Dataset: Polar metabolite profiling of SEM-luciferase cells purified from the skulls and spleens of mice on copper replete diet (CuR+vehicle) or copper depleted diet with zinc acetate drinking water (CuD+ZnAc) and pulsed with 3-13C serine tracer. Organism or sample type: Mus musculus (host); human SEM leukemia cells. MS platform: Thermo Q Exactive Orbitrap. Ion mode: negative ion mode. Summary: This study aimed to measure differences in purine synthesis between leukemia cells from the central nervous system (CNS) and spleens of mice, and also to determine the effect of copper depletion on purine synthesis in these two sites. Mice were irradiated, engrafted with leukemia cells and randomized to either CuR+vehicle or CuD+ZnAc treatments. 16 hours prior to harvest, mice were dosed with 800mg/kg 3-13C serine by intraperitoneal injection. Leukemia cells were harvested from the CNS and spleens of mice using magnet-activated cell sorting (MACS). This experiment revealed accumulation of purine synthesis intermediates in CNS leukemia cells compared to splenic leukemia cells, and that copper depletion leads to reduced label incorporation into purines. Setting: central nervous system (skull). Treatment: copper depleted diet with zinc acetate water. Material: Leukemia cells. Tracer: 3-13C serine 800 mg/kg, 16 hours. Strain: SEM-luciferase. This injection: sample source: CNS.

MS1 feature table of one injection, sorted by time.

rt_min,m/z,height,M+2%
9.29,190.949,2.8e5,-
9.29,487.022,2.6e5,-
9.31,89.025,3.7e6,-
9.31,111.020,1.3e6,-
9.31,374.087,1.2e6,-
9.31,191.011,1.1e6,-
9.31,347.005,1.0e6,-
9.31,112.041,8.9e5,-
9.31,78.958,8.6e5,-
9.31,697.143,8.2e5,-
9.31,875.039,7.0e5,-
9.31,295.068,6.6e5,-
9.31,189.041,4.7e5,-
9.31,106.508,3.2e5,-
9.31,381.033,3.0e5,-
9.33,533.068,3.3e6,-
9.33,258.039,2.3e6,-
9.33,640.035,1.4e6,-
9.33,210.029,1.0e6,-
9.33,740.078,7.9e5,-
9.33,147.036,7.7e5,-
9.33,584.125,7.0e5,-
9.33,637.062,6.0e5,-
9.33,312.086,5.1e5,-
9.33,658.045,4.4e5,-
9.33,192.991,4.4e5,-
9.33,115.040,4.0e5,-
9.33,418.046,3.1e5,-
9.33,247.047,3.0e5,-
9.33,242.044,2.8e5,-
9.33,425.788,2.7e5,-
9.33,164.981,2.7e5,-
9.35,201.018,7.4e5,-
9.35,403.063,7.2e5,-
9.35,337.332,3.3e5,-
9.35,229.977,3.3e5,-
9.37,494.049,1.1e6,-
9.37,191.029,1.1e6,-
9.37,346.048,9.6e5,-
9.37,275.042,9.5e5,-
